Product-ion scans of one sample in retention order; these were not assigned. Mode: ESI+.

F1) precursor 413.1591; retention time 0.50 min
strong (>30%): 162.0218
medium (5-30%): 234.0791 116.0167 144.0108 331.1277 236.0770 329.1160 231.0827 377.1405 208.0845 178.0731 264.1228 120.0802 359.1272 379.1488 131.0510 163.0237 190.0728
weak (<5%): 202.0717 152.0565 235.0784 122.0599 198.0884 136.0613 250.0941 145.0486 296.0963

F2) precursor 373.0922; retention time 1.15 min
strong (>30%): 146.0595 188.0699
medium (5-30%): 174.0546 308.0440 192.0660 266.0325 189.0727 248.0222 290.0322 212.0693 147.0625 216.0644 151.0383 137.0598 242.0805 234.0750 240.0615
weak (<5%): 214.0462 256.0601 103.0392 253.0461 284.0450 326.0564 130.0648 270.0757 193.0706 170.0573 230.1372 149.0579 264.0553

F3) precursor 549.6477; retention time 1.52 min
strong (>30%): 410.0760
medium (5-30%): 192.0649 188.0710 146.0595 373.0903 411.0748 392.0681 234.0752 174.0518 308.0457 313.0716 266.0345 290.0334 216.0610 258.0724 292.0610 350.0564 376.1057 326.0554
weak (<5%): 469.2162 103.0360 393.0735 230.1366 306.0078

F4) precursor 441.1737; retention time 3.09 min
strong (>30%): 441.1736
medium (5-30%): 276.1209 185.0422 128.0700 279.1170 439.1553 204.0696 177.0606
weak (<5%): 424.1640 147.0460 281.0898 116.0713 170.0981 145.0541 297.1115 158.0963 239.0596

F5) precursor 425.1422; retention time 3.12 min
strong (>30%): 425.1420 264.1227 389.1705 341.1496
medium (5-30%): 246.1128 116.0694 198.0910 91.0545 327.0771 263.1396 390.1746 265.1266 120.0811 132.0799 342.1528 228.0983 282.1300
weak (<5%): 247.1194 144.0803 219.0173 407.1787 210.0912 371.1589 248.1232 237.0289 242.1032 114.0560 202.0875 204.1042 85.0286 200.1064 328.0782 266.1288

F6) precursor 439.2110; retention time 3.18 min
strong (>30%): 357.1806 264.1222 405.2028 120.0807 216.1225
medium (5-30%): 246.1131 198.0913 387.1948 228.1031 230.1168 150.0913 311.1780 265.1296 127.0393 146.0591 423.2097 379.1844 210.1115 164.1077 358.1945 359.1926 202.0823 132.0816 275.0778 264.0862 406.2025 369.1917 162.0925 322.1711 210.0903 279.1689 192.1021 394.6927 105.0699 114.0907 230.0834

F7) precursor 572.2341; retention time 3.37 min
strong (>30%): 258.1333 130.0856
medium (5-30%): 156.0763 216.1231 240.1231 426.1779 404.1935 259.1332 111.0432 354.6703 129.0557 131.0869 569.3140 132.1000 572.2417 260.1457 340.6650 300.1466 198.1112 110.0688 112.0760 269.1600
weak (<5%): 157.0776 412.6897 349.6753 570.3060 301.1565 330.6618 86.0972 570.2421 128.0696 270.1617 363.6762 189.0765 405.1938 554.2189

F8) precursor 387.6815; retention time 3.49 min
strong (>30%): 130.0858
medium (5-30%): 146.0595 84.0813 118.0644 291.1343 192.1029 136.0754
weak (<5%): 204.0633 131.0885 273.1251 317.1119 209.1283 179.1183 119.0725 245.1260 228.1054 110.0588 210.1119 270.1126

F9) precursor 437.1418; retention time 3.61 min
strong (>30%): 437.1421
medium (5-30%): 189.0900 161.0586 207.1015 327.0740 375.1402 137.0590 275.0855 91.0550 185.0424 151.0746 161.0949
weak (<5%): 293.0965 216.1192 377.1152 357.1789 328.0807 198.0924 163.0753 190.0937 376.1447 120.0822 219.0133 162.0662 237.0280 287.1304 329.0882 255.1012 264.1247 313.1457 136.0773 419.1368 285.1094 276.0924 435.2177 230.1364

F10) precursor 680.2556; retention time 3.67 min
strong (>30%): 178.0857
medium (5-30%): 534.1965 238.1071 366.1543 348.1430 179.0886 535.2037 109.0286 680.2565 512.2108
weak (<5%): 367.1579 219.1014 437.1408

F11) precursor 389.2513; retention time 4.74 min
strong (>30%): 389.2499
medium (5-30%): 375.2144
weak (<5%): 159.1194 147.1170

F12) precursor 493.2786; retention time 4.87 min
strong (>30%): 493.2753 491.2611
medium (5-30%): 350.1163 475.2671 309.0872 165.0905 91.0583 473.2512 490.2487 235.1026 313.1401

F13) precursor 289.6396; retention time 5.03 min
strong (>30%): 263.0814
medium (5-30%): 206.0839 264.0844 175.1186 281.0938 205.0770 235.0859 70.0676 287.0555 207.0886 112.0876 271.1800 217.0777
weak (<5%): 180.0799 234.0758 247.0879 204.0695 107.0883 137.0977

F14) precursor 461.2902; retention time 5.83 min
strong (>30%): 461.2886
medium (5-30%): 459.2743 443.2761 206.1027 151.0744
weak (<5%): 322.2756 444.2712 424.3104 340.2820 135.1178 389.2207 204.0897 97.0308 135.0869

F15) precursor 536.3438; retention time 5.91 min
strong (>30%): 184.0739
medium (5-30%): 534.3203 104.1054 520.3397 398.2927 533.3467 500.3212 533.3136 380.2827
weak (<5%): 185.0812 202.0719 144.0624 86.0972 440.2990 502.3289 482.3145

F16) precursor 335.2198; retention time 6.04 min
strong (>30%): 335.2189
medium (5-30%): 281.1417 333.2097
weak (<5%): 131.0855 184.0726 282.1441

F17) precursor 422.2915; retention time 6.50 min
strong (>30%): 422.2912 124.0393
medium (5-30%): 125.0423
weak (<5%): 140.0341 112.0395

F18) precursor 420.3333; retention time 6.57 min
strong (>30%): 124.0392
medium (5-30%): 125.0429 162.0760
weak (<5%): 140.0340 112.0394 420.3344

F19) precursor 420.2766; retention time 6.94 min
strong (>30%): 420.2765 140.0344
medium (5-30%): 122.0235 112.0369 142.0501
weak (<5%): 166.0502 343.2630 141.0383 367.1180 107.0871 119.0850 203.1665 261.2239 109.1013 336.2855 147.1165 187.1464 349.0888 121.1041 124.0419 81.0696 282.2823 135.1178 95.0865 171.1134 120.0825 149.0092

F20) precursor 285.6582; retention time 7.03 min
strong (>30%): 184.0724 104.1072 216.9809 180.9556 198.9676
medium (5-30%): 125.0010 149.0153 154.9419 131.0005 112.9885 190.9651 172.9533 167.0218 150.0375 210.9662 136.9318 228.9787 139.0318

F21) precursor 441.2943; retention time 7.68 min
strong (>30%): 441.2945
medium (5-30%): 439.3600 147.1150 189.1677 121.1022 158.0826 184.0604 135.1181 156.0670 186.0776 114.0567 381.2819 119.0864 159.1165 414.3214 157.1009 168.0641 133.1006 123.1193 137.1365 331.2196 191.1787 201.1635 203.1772 217.1607 427.3568 145.1093 175.1498 219.0199 253.1920 149.1333

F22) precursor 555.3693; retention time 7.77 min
strong (>30%): 555.3683 553.3522
medium (5-30%): 133.0861 371.2320 89.0598 552.3469 177.1121
weak (<5%): 495.3531 493.3321 159.1171 184.0752 209.1198 121.0941 521.3236 221.1411 317.1752 147.1157 149.0164 372.2275 333.1534 537.3641 109.1032 539.3796

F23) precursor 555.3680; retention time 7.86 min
strong (>30%): 555.3692
medium (5-30%): 553.3519
weak (<5%): 495.3484 552.3405 209.1147 496.3543 184.0720 257.1529 259.1648 258.1600 133.0955

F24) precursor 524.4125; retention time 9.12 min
strong (>30%): 522.5990
medium (5-30%): 521.3560 133.1020 522.3500 405.3547 191.1797
weak (<5%): 173.1331 189.1646 215.1819

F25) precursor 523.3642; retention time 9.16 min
strong (>30%): 521.3630 523.3685 439.3599
medium (5-30%): 440.3632 343.2608 184.0730 149.1321 461.3441 121.1040 133.1018 270.3147
weak (<5%): 191.1818 520.3487 185.1327 135.1149 381.3252 147.1186 122.1013 421.3458 465.3744 177.1654 95.0862 233.1493 339.2926 521.2615 139.1126 145.1030 201.1619 125.0945 136.1235 463.3440

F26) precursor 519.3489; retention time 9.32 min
strong (>30%): 519.3477 459.3260
medium (5-30%): 460.3291 461.3379
weak (<5%): 462.3444

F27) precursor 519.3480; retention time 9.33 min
strong (>30%): 519.3475 459.3264
medium (5-30%): 460.3299 461.3356
weak (<5%): 479.2763 401.2301

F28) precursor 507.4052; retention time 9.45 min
strong (>30%): 507.4045
weak (<5%): 149.1401 505.3282 135.1181 184.1728 121.1043 159.1171

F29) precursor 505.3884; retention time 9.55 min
strong (>30%): 505.3891
weak (<5%): 491.3584 447.3252 503.3299 503.3726 149.1377 465.3454 489.3368 135.1139 133.1026 502.3588 492.3613 477.3378 503.3075 109.1018 175.1478 177.1682 192.1794 119.0858

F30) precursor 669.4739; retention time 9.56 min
strong (>30%): 669.4739
medium (5-30%): 667.4581 227.1278 483.3716 397.2250 189.1126 415.2338 125.0957
weak (<5%): 335.2207 666.4895 653.4686 171.1035 622.0225 429.3728 333.2021 389.2392 666.4377 484.3804 398.2249 152.0769 133.1011 191.1763 95.0872 654.4641 189.1641 423.3672 239.2419

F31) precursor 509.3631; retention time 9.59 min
strong (>30%): 509.3636 507.3494 491.3533
medium (5-30%): 506.3911 492.3542 109.1000 437.3428 201.1678 171.1158 191.1828 253.1908 447.3358 145.0996 493.3722
weak (<5%): 161.1298 185.1298 135.1094

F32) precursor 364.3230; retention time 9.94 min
strong (>30%): 364.3228 112.0400
weak (<5%): 81.0364 94.0299

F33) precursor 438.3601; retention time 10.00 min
strong (>30%): 154.0505 406.3337
medium (5-30%): 407.3378 151.0640 155.0541 374.3067 417.3750
weak (<5%): 107.0874 121.1034 152.0685 147.1175 375.3099 324.3223 159.0808 136.0373 408.3421 135.1167

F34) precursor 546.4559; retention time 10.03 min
strong (>30%): 375.2109 431.2732 405.3521 487.3369
medium (5-30%): 319.1476 423.3641 376.2112 406.3557 509.3199 432.2759 424.3704 488.3415 189.1633 191.1792 217.1968 465.3788 269.2308 297.2601 320.1520 267.2116
weak (<5%): 241.1993 285.2213 215.1828 137.1311 505.3773 217.1595 109.1007 227.1783 107.0861 203.1812 245.1906 544.4200 295.2479 433.2759 213.1642 466.3787

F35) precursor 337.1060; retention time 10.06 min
strong (>30%): 95.0860 85.1040 88.0768 93.0682 83.0877

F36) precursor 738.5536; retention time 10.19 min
strong (>30%): 738.5535
weak (<5%): 597.4866 598.5015 735.5028 735.4670 184.0739 724.5897 123.1219 189.1671 306.2781 423.3658 736.5361 407.3672 736.4716 109.1000 426.3289 149.1323 191.1780 125.0619 319.2643 599.5019

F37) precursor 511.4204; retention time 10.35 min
strong (>30%): 329.2854 511.4189 309.3167 330.2896
medium (5-30%): 405.3538 149.1324 185.1323 175.1478 135.1173 123.1176 201.1634 508.5865 121.1016 109.1015 451.3965 189.1643 177.1640 199.1506 310.3188 406.3575 283.2434 147.1175 173.1332 119.0856 337.3112 125.0972 159.1162 161.1324 107.0854 205.1951 133.1013 203.1800 509.5857
weak (<5%): 145.1015 95.0865 157.1016

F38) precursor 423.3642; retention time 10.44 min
strong (>30%): 153.0552 154.0586
medium (5-30%): 135.1169 155.0591 191.1798 133.1018 421.3645 420.3590 123.1173 217.1582 149.1325 161.1335 109.1015 173.1328 423.3630
weak (<5%): 145.1049 141.0540 147.1225 107.0845 121.1009 125.0599 159.1150 187.1461 185.1363 163.1481 137.1327 203.1782 199.1495

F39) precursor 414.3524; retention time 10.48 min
strong (>30%): 151.0759
medium (5-30%): 414.3521 191.1075 150.0679 152.0811 177.0921
weak (<5%): 205.1225 411.4784 123.0806

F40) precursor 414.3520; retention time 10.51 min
strong (>30%): 151.0759
medium (5-30%): 414.3521 191.1075 150.0678 152.0808 411.4783 177.0917
weak (<5%): 205.1229 123.0801

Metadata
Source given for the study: food metagenome
Instrument: maXis
Material: food
Method: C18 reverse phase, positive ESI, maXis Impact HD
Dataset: GFOP - Food - Plate1-26;28
